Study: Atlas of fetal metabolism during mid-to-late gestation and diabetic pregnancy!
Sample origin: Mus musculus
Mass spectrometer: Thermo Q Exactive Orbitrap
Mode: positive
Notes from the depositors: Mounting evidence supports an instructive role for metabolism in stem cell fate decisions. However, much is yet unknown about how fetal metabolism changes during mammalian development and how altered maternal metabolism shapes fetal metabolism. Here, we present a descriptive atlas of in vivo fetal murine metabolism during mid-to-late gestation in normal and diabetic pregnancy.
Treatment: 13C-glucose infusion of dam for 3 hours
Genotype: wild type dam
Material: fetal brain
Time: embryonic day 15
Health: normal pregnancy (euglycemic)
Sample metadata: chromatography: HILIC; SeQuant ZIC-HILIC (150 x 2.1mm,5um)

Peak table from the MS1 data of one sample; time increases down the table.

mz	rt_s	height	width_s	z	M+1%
238.0013	648	1.2e4	35	-	-
239.0044	648	1.2e4	27	-	-
214.6464	648	1.2e4	17	-	-
344.0128	648	1.2e4	28	-	-
270.1807	648	9.6e3	87	-	-
612.1040	648	9.5e3	14	-	-
164.1280	648	8.5e3	45	-	-
354.0062	648	6.1e3	14	-	-
369.2489	651	1.7e5	28	1	18
341.0026	651	5.6e4	31	1	25
406.1449	651	5.0e4	17	-	-
185.1284	651	3.8e4	31	-	-
257.1522	651	3.2e4	17	-	-
298.1868	651	2.0e4	51	-	-
322.9920	651	1.6e4	28	-	-
243.1372	651	1.6e4	116	-	-
171.1376	651	1.4e4	361	-	-
112.0508	651	7.1e3	76	-	-
246.2425	651	6.0e3	38	-	-
280.2629	651	5.4e3	34	-	-
347.0229	655	1.4e4	31	-	-
546.9857	655	1.3e4	21	-	-
402.2258	655	1.2e4	14	-	-
213.1208	655	9.3e3	21	-	-
483.9910	658	1.5e5	24	1	11
133.1136	658	4.0e4	21	-	-
505.9574	658	2.4e4	28	-	-
505.9734	658	2.0e4	28	-	-
527.0332	658	1.5e4	14	-	-
133.0818	658	1.3e4	24	-	-
522.9869	658	1.2e4	24	-	-
116.0843	658	1.1e4	14	-	-
260.0101	658	9.1e3	73	-	-
527.9404	658	8.1e3	21	-	-
185.1171	658	5.6e3	59	-	-
306.0926	662	2.1e5	17	1	10
357.2488	662	1.6e5	28	1	18
464.0805	662	9.9e4	17	1	49
328.0744	662	8.3e4	17	-	-
344.1842	662	4.1e4	24	-	-
136.1071	662	3.5e4	28	-	-
486.0623	662	1.8e4	21	-	-
188.1755	662	1.7e4	73	-	-
344.0485	662	1.6e4	14	-	-
299.3051	662	5.0e3	31	-	-
155.0789	665	5.1e4	28	-	-
133.0559	665	3.1e4	21	-	-
466.0873	665	3.0e4	17	1	39
134.0943	665	2.8e4	28	-	-
163.1076	665	2.7e4	28	-	-
133.1013	665	1.8e4	21	-	-
177.0609	665	1.3e4	28	-	-
137.1105	665	1.3e4	21	-	-
133.0763	665	1.2e4	14	-	-
133.1039	665	1.0e4	17	-	-
177.0865	665	8.6e3	35	-	-
306.0748	669	7.8e4	17	-	-
179.1284	669	7.0e4	24	-	-
212.1777	669	5.4e4	21	-	-
133.1384	669	3.2e4	24	-	-
340.0623	669	2.3e4	21	-	-
70.0659	669	1.0e4	17	-	-
262.9065	669	9.9e3	56	-	-
185.9902	669	6.5e3	63	-	-
119.0809	669	6.5e3	17	-	-
400.1465	669	4.7e3	42	-	-
142.9480	672	9.4e4	73	-	-
372.0344	672	5.3e4	25	-	-
424.1012	672	4.4e4	21	1	26
133.0919	672	2.1e4	31	-	-
328.0570	672	1.6e4	18	-	-
133.1165	672	1.3e4	24	-	-
446.0834	672	1.1e4	14	-	-
240.9248	672	8.8e3	70	-	-
394.0160	672	8.1e3	14	-	-
331.0761	672	4.5e3	28	-	-
243.1574	676	2.1e4	25	-	-
201.9726	676	1.4e4	70	-	-
218.1496	676	8.3e3	21	-	-
232.1649	676	8.1e3	18	-	-
251.0406	676	7.8e3	18	-	-
178.9861	676	5.0e3	49	-	-
164.9299	679	3.4e4	70	-	-
354.0351	679	8.8e3	63	-	-
180.9038	679	7.5e3	53	-	-
205.1181	679	7.5e3	39	-	-
180.0617	679	7.1e3	49	-	-
165.0704	679	6.0e3	56	-	-
354.2842	679	5.2e3	28	-	-
372.2155	683	9.9e4	24	1	13
183.1102	683	6.9e4	24	-	-
212.0595	683	4.8e4	14	-	-
161.1213	683	3.6e4	21	-	-
144.1018	683	3.4e4	31	-	-
161.1059	683	3.4e4	28	-	-
161.1227	683	2.7e4	21	-	-
188.1391	683	1.9e4	24	-	-
275.0905	683	1.3e4	73	-	-
281.0867	683	1.2e4	21	-	-
163.0326	683	1.2e4	73	-	-
161.1173	683	1.0e4	17	-	-
161.0999	683	9.6e3	21	-	-
116.1072	683	7.7e3	38	-	-
161.1400	683	7.6e3	14	-	-
405.1990	683	6.9e3	56	-	-
281.1278	683	6.6e3	14	-	-
152.0705	683	6.4e3	28	-	-
83.0609	683	5.7e3	35	-	-
104.0673	683	4.8e3	28	-	-
358.0291	686	3.6e4	21	-	-
162.1254	686	2.7e4	25	-	-
362.9844	686	2.5e4	28	-	-
205.0923	686	2.4e4	21	-	-
217.9498	686	2.1e4	73	-	-
406.1447	686	1.1e4	14	-	-
157.0283	686	9.3e3	104	-	-
303.0688	686	8.1e3	14	-	-
384.9663	686	7.3e3	49	-	-
205.0040	686	6.2e3	39	-	-
239.9636	686	5.8e3	25	-	-
250.1796	686	4.7e3	14	-	-
161.1822	690	3.9e4	28	-	-
203.0064	690	3.5e4	80	-	-
161.0759	690	2.3e4	14	-	-
161.0720	690	1.4e4	25	-	-
422.0348	690	1.0e4	17	-	-
244.0331	690	6.8e3	49	-	-
352.0543	690	6.0e3	46	-	-
404.0068	690	5.3e3	14	-	-
187.0963	690	5.2e3	38	-	-
150.0582	690	4.3e3	21	-	-
598.0670	693	7.8e4	21	1	26
603.0232	693	2.7e4	18	-	-
160.0756	693	2.5e4	46	-	-
220.9249	693	2.3e4	73	-	-
405.0087	693	1.9e4	18	-	-
161.1526	693	1.7e4	28	-	-
601.0764	693	1.0e4	14	-	-
197.0084	693	8.4e3	59	-	-
280.9833	693	6.2e3	46	-	-
177.1021	696	3.0e4	46	-	-
261.1205	696	2.6e4	77	-	-
203.1503	696	1.3e4	25	-	-
291.0681	696	1.2e4	70	-	-
581.0032	696	8.5e3	18	-	-
274.1756	696	7.0e3	56	-	-
216.0663	696	6.6e3	73	-	-
319.1602	696	6.5e3	18	-	-
183.9745	696	4.9e3	21	-	-
253.1795	696	4.6e3	18	-	-
171.1203	696	4.3e3	21	-	-
91.0542	696	4.3e3	28	-	-
523.9970	700	1.1e5	28	1	14
545.9812	700	2.2e4	24	-	-
563.9764	700	2.0e4	31	-	-
202.9214	700	1.6e4	46	-	-
562.9927	700	1.4e4	28	-	-
158.9219	700	1.2e4	70	-	-
277.0944	700	8.0e3	63	-	-
585.9584	700	7.9e3	18	-	-
222.9205	700	7.6e3	46	-	-
375.9372	700	6.8e3	46	-	-
567.9614	700	6.5e3	14	-	-
643.9428	700	6.1e3	18	-	-
322.9093	700	5.9e3	42	-	-
133.0607	700	5.4e3	14	-	-
186.9117	700	4.8e3	25	-	-
166.9748	700	4.5e3	18	-	-
128.9535	704	4.1e4	63	-	-
122.0064	704	2.6e4	70	-	-
144.9273	704	1.9e4	66	-	-
162.9289	704	1.8e4	66	-	-
120.9724	704	1.7e4	56	-	-
256.0585	704	1.5e4	63	-	-
186.9439	704	1.4e4	56	-	-
223.9540	704	1.3e4	63	-	-
168.9458	704	1.2e4	60	-	-
242.9989	704	1.1e4	66	-	-
96.9577	704	9.1e3	63	-	-
274.0565	704	8.2e3	59	-	-
290.0339	704	7.5e3	52	-	-
561.9431	704	7.4e3	18	-	-
136.9497	704	6.9e3	52	-	-
346.9812	704	6.9e3	42	-	-
219.9828	704	6.8e3	46	-	-
396.9151	704	6.7e3	49	-	-
250.9937	704	6.7e3	28	-	-
351.9368	704	5.8e3	35	-	-
391.9597	704	5.7e3	52	-	-
280.2627	704	5.2e3	21	-	-
193.0946	707	4.1e4	56	-	-
203.9556	707	1.5e4	60	-	-
203.0525	707	1.1e4	49	-	-
239.9320	707	1.0e4	59	-	-
202.0683	707	9.7e3	35	-	-
198.0008	707	8.6e3	70	-	-
313.9827	707	5.4e3	46	-	-
242.9068	707	5.3e3	42	-	-
209.0687	711	2.5e4	42	-	-
297.9601	711	8.9e3	73	-	-
118.1003	711	7.8e3	52	-	-
140.0212	711	6.2e3	53	-	-
201.1233	711	5.3e3	21	-	-
325.1598	714	8.5e4	27	1	12
251.1597	714	2.7e4	24	-	-
84.0808	714	2.1e4	14	-	-
347.1414	714	2.0e4	24	-	-
257.1796	714	1.4e4	21	-	-
487.2120	714	7.2e3	17	-	-
147.1593	718	1.7e5	14	1	17
212.0624	718	1.1e5	27	-	-
257.1529	718	1.0e5	35	-	-
231.0689	718	3.4e4	17	-	-
399.1437	718	2.7e4	93	-	-
235.0800	718	2.7e4	103	-	-
249.0668	718	2.2e4	20	-	-
260.1713	718	1.9e4	24	-	-
289.0405	718	1.0e4	14	-	-
158.0962	718	9.5e3	230	-	-
221.0169	718	8.1e3	87	-	-
291.0234	718	6.9e3	20	-	-
255.0971	721	9.6e4	30	1	12
250.0505	721	8.4e4	106	-	-
251.1346	721	5.8e4	27	-	-
209.0745	721	5.1e4	24	-	-
229.1542	721	4.3e4	30	-	-
266.0783	721	4.1e4	20	-	-
204.1341	721	2.4e4	24	-	-
267.0586	721	2.2e4	20	-	-
225.0519	721	2.1e4	24	-	-
236.0728	721	1.9e4	106	-	-
345.0481	721	1.8e4	17	-	-
311.0348	721	1.6e4	17	-	-
670.1022	721	1.4e4	14	-	-
203.2229	721	6.8e3	17	-	-
153.0504	721	6.8e3	27	-	-
147.1078	725	2.1e5	20	-	-
185.0685	725	1.5e5	17	-	-
147.0882	725	1.2e5	17	-	-
337.1814	725	1.2e5	17	1	12
315.1871	725	1.1e5	17	1	21
146.1651	725	7.4e4	79	-	-
212.1052	725	7.2e4	55	-	-
331.1643	725	7.1e4	17	-	-
147.1012	725	6.2e4	30	-	-
359.1634	725	6.2e4	17	-	-
267.1123	725	6.0e4	24	-	-
210.1084	725	6.0e4	20	-	-
267.0711	725	5.9e4	20	-	-
413.1635	725	5.5e4	17	-	-
147.1030	725	5.2e4	27	-	-
123.5944	725	4.8e4	13	-	-
289.0528	725	4.7e4	20	-	-
147.0961	725	4.4e4	24	-	-
207.0505	725	3.2e4	20	-	-
363.0457	725	2.8e4	20	-	-
483.2733	725	2.7e4	13	-	-
353.1463	725	2.5e4	17	-	-
247.1778	725	2.3e4	24	-	-
130.1251	725	2.2e4	23	-	-
246.2837	725	2.0e4	17	-	-
402.1637	725	1.9e4	17	-	-
475.1686	725	1.6e4	13	-	-
225.0898	725	1.5e4	30	-	-
246.2239	725	1.5e4	24	-	-
380.1814	725	1.5e4	13	-	-
435.1454	725	1.4e4	13	-	-
358.3791	725	1.3e4	17	-	-
173.1091	725	1.2e4	17	-	-
253.1322	725	1.0e4	13	-	-
621.8185	725	1.0e4	27	-	-
215.1637	725	9.0e3	123	-	-
242.1575	725	8.9e3	114	-	-
139.1116	725	6.9e3	63	-	-
191.1024	728	2.1e5	23	1	8
131.0896	728	1.6e5	20	1	8
84.0813	728	1.2e5	23	-	-
129.1022	728	9.0e4	20	-	-
226.0858	728	5.7e4	24	-	-
340.1892	728	4.6e4	17	-	-
337.1689	728	4.5e4	20	-	-
461.2921	728	4.4e4	13	-	-
317.2176	728	4.2e4	24	-	-
477.2700	728	3.8e4	13	-	-
435.1583	728	3.5e4	13	-	-
423.1820	728	2.3e4	17	-	-
216.6315	728	2.3e4	20	-	-
212.0718	728	2.3e4	50	-	-
112.0759	728	2.2e4	20	-	-
499.2516	728	2.2e4	13	-	-
207.0918	728	2.1e4	20	-	-
454.1954	728	1.7e4	17	-	-
285.0686	728	1.7e4	20	-	-
429.1411	728	1.4e4	13	-	-
201.1595	728	1.2e4	124	-	-
369.0552	728	1.2e4	13	-	-
186.1235	728	1.2e4	109	-	-
621.0674	728	8.2e3	31	-	-
150.0265	728	7.7e3	218	-	-
174.1236	731	6.4e4	23	-	-
130.0697	731	2.0e4	23	-	-
130.0467	731	1.7e4	17	-	-
290.2683	731	1.6e4	126	-	-
186.1123	731	9.6e3	187	-	-
490.1644	735	1.8e5	20	1	19
512.1466	735	3.4e4	26	-	-
147.1393	735	2.6e4	19	-	-
385.2435	735	2.0e4	26	-	-
104.0428	735	9.8e3	98	-	-
183.1016	735	8.5e3	144	-	-
212.1759	738	1.2e5	43	-	-
212.1271	738	1.1e5	65	-	-
276.1953	738	8.7e4	525	-	-
73.9022	738	7.0e4	9	-	-
811.2225	738	4.3e4	20	-	-
212.1380	738	3.9e4	77	-	-
679.2688	738	3.9e4	16	-	-
506.1285	738	3.5e4	23	-	-
492.1390	738	3.4e4	20	-	-
212.0752	738	3.3e4	34	-	-
212.1093	738	2.4e4	116	-	-
212.1177	738	1.9e4	44	-	-
833.2113	738	1.9e4	20	-	-
125.0379	738	1.6e4	240	-	-
160.1329	738	1.1e4	60	-	-
198.0969	738	9.8e3	74	-	-
217.1795	738	9.4e3	40	-	-
161.0920	738	8.1e3	109	-	-
276.0708	741	1.9e5	16	1	13
986.1955	741	1.8e5	16	1	46
681.1002	741	1.7e5	16	1	28
212.0608	741	1.4e5	33	1	8
194.0445	741	1.3e5	16	-	-
286.0552	741	1.2e5	16	1	13
258.0604	741	9.0e4	16	-	-
212.0552	741	8.6e4	20	-	-
213.0940	741	6.9e4	57	-	-
643.1450	741	6.8e4	16	-	-
981.2415	741	6.2e4	13	-	-
533.1636	741	6.0e4	20	-	-
326.0894	741	5.0e4	16	-	-
876.2139	741	4.6e4	16	-	-
73.3519	741	4.3e4	13	-	-
309.0943	741	3.6e4	16	-	-
80.5183	741	3.4e4	16	-	-
629.1589	741	3.1e4	13	-	-
129.0173	741	2.7e4	13	-	-
240.0498	741	2.7e4	16	-	-
252.1438	741	2.6e4	491	-	-
703.0774	741	2.5e4	23	-	-
212.1149	741	2.5e4	50	-	-
348.0718	741	2.4e4	23	-	-
176.0338	741	2.3e4	16	-	-
546.1587	741	2.3e4	16	-	-
621.3176	741	2.2e4	40	-	-
400.0533	741	2.1e4	16	-	-
87.0072	741	1.9e4	13	-	-
262.0502	741	1.9e4	33	-	-
743.1034	741	1.6e4	13	-	-
166.0496	741	1.5e4	26	-	-
827.1968	741	1.4e4	13	-	-
166.0860	741	1.3e4	61	-	-
104.0593	741	1.2e4	82	-	-
439.2102	741	1.2e4	20	-	-
262.1432	741	1.2e4	74	-	-
909.2040	741	1.1e4	13	-	-
256.1751	741	9.7e3	78	-	-
118.0520	741	8.7e3	164	-	-
353.1184	744	1.4e5	16	1	17
256.1650	744	1.2e5	348	-	-
175.0899	744	1.1e5	285	-	-
212.0123	744	1.0e5	67	1	9
321.9229	744	8.6e4	23	-	-
687.1099	744	8.1e4	26	1	27
397.1082	744	7.3e4	16	-	-
322.1445	744	6.2e4	16	-	-
147.1339	744	5.7e4	16	-	-
571.1194	744	4.5e4	16	-	-
130.0497	744	4.2e4	26	-	-
383.2168	744	3.6e4	313	1	23
344.0363	744	2.6e4	16	-	-
212.1350	744	2.6e4	30	-	-
709.7907	744	2.4e4	37	-	-
212.0781	744	2.1e4	54	-	-
710.2197	744	2.0e4	57	-	-
667.1043	744	1.7e4	20	-	-
422.0353	744	1.6e4	20	-	-
463.0949	744	1.4e4	13	-	-
264.1588	744	1.0e4	98	-	-
160.1079	744	9.7e3	89	-	-
117.1388	744	8.9e3	43	-	-
79.0218	748	1.4e5	17	-	-
175.0564	748	1.4e5	13	-	-
212.1310	748	9.5e4	26	-	-
385.0721	748	7.9e4	26	1	23
401.0494	748	7.3e4	26	1	12
496.1876	748	6.9e4	17	-	-
102.0553	748	2.1e4	664	-	-
382.1996	748	1.9e4	40	-	-
342.2019	748	1.6e4	23	-	-
